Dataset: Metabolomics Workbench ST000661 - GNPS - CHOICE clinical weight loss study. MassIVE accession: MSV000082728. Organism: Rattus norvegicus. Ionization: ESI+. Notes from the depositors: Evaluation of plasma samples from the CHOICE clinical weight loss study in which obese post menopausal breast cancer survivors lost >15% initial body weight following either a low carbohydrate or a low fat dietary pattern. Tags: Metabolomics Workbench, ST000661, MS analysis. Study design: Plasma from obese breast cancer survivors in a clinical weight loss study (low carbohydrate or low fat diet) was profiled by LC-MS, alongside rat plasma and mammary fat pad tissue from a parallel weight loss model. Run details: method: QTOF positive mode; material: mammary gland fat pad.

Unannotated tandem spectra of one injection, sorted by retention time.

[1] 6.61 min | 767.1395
strong (>30%): 625.519
medium (5-30%): 626.524
weak (<5%): 184.074 185.077 339.293

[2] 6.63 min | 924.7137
strong (>30%): 924.710
medium (5-30%): 439.344 511.382 561.444 725.572
weak (<5%): 184.073 285.246 545.432 545.469 577.435 591.475 603.529 729.566 837.644 839.674 906.654 906.694 906.743

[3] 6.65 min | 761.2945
strong (>30%): 184.075
medium (5-30%): 125.001
weak (<5%): 86.099 185.077

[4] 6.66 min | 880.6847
strong (>30%): 184.074 880.684
medium (5-30%): 411.317 451.343 517.426 529.395 620.600 782.652 793.647 795.654 810.610 811.645
weak (<5%): 277.211 449.319 489.347 533.425 611.467 711.557

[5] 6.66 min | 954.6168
strong (>30%): 760.586
medium (5-30%): 184.074 954.617

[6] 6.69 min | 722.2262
strong (>30%): 266.281 313.274 337.276 364.261
medium (5-30%): 184.071 279.259 279.277 311.260 361.277
weak (<5%): 306.280

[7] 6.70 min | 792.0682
strong (>30%): 606.554 651.532
medium (5-30%): 184.073 605.547
weak (<5%): 607.553

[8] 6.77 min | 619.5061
strong (>30%): 619.511
medium (5-30%): 297.152 353.214 507.388 563.450
weak (<5%): 81.068 83.093 255.097 255.109 269.112 283.139 339.202 395.250 479.344 535.409 591.461 601.458 602.503

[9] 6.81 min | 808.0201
strong (>30%): 184.073 627.537 786.603 787.603
medium (5-30%): 652.545 787.689 788.620

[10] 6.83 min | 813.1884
strong (>30%): 184.074
medium (5-30%): 185.077 186.078
weak (<5%): 86.099 125.001 506.361 810.023

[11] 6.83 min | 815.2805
strong (>30%): 184.073 185.078 186.078
medium (5-30%): 125.001 187.083 277.219 629.555 630.546
weak (<5%): 86.097

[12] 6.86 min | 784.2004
strong (>30%): 184.073
medium (5-30%): 185.078 361.269 378.273
weak (<5%): 117.073 119.088 203.179 280.310 293.293 597.538

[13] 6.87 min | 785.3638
strong (>30%): 184.074
medium (5-30%): 125.001 603.537 640.252
weak (<5%): 185.078 457.202 458.211 505.345 506.362 524.375 604.529 739.454 783.517

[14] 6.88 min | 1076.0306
strong (>30%): 184.074 520.508 600.513
medium (5-30%): 125.003 185.079 263.237 264.264 335.255 337.275 538.525 600.493 601.516 601.544 602.523 616.515 759.494 806.582 1076.042

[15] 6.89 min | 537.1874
strong (>30%): 281.051 282.053 416.036 504.111 520.147
medium (5-30%): 147.067 148.067 222.085 266.018 297.080 299.063 300.061 326.972 327.968 341.020 342.023 415.039 520.126

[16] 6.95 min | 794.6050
strong (>30%): 653.550 794.596
medium (5-30%): 184.074

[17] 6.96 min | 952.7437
strong (>30%): 952.742
medium (5-30%): 589.484 867.706 934.730
weak (<5%): 277.218 467.372 487.342 507.402 573.486 611.468 627.462 743.582 753.603 759.576 767.613 783.610 849.695 883.698

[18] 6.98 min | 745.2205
strong (>30%): 603.536
medium (5-30%): 604.541
weak (<5%): 184.075

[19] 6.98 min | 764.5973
strong (>30%): 361.276 387.289 404.293 575.505
medium (5-30%): 184.074 378.278 389.303 579.535 623.542 729.568 746.588
weak (<5%): 185.078 186.079 293.286 449.323 473.328 510.303 746.552

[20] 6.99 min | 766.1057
strong (>30%): 184.074 361.273 387.284 388.297 404.286 576.502 624.546 627.530
medium (5-30%): 625.530

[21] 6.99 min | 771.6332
strong (>30%): 630.548
medium (5-30%): 184.074 627.537 628.540 629.543
weak (<5%): 341.307 342.310 343.312

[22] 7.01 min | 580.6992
strong (>30%): 256.263 266.286 284.293 313.270 522.522 545.453 562.552
medium (5-30%): 137.098 236.247 261.217 264.272 284.307 285.246 337.282 339.283 504.513 547.474 563.483

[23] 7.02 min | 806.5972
strong (>30%): 806.594
medium (5-30%): 184.074 626.584 665.549 788.639
weak (<5%): 262.251 491.368 575.494 601.517 607.563 608.577 621.575 655.559 748.610 763.455 789.607 796.629 804.018

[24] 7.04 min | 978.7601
strong (>30%): 978.759
medium (5-30%): 493.388 615.498 779.616 893.720 909.717 960.748
weak (<5%): 533.419 599.504 611.467 627.461 631.493 769.596 785.594 793.634 809.628 875.713 891.702

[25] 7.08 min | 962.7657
strong (>30%): 962.764
medium (5-30%): 184.075 615.498 793.631 875.715 893.722 909.715 944.753
weak (<5%): 493.390 545.383 611.469 627.464 769.600 779.621 809.623 812.616 827.639 891.710

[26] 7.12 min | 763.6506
strong (>30%): 184.075 185.077
medium (5-30%): 125.001 761.186
weak (<5%): 86.099 184.856 525.375 580.536

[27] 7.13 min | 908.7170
strong (>30%): 908.719
medium (5-30%): 439.343 545.456 561.453 810.683 823.684 839.675
weak (<5%): 277.217 489.353 505.355 545.388 611.466 630.616 648.634 739.589 821.667 828.696 890.706

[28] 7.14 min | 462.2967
strong (>30%): 462.297
medium (5-30%): 341.030 445.121
weak (<5%): 155.011 308.297 419.244

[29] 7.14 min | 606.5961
strong (>30%): 339.286
medium (5-30%): 81.072 265.253 285.242 313.279 337.275 341.308 571.478
weak (<5%): 123.116 233.194 294.212 589.492

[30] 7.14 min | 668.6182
strong (>30%): 668.618
medium (5-30%): 283.261 311.296
weak (<5%): 286.036 310.317 521.454 535.474 633.554 650.635
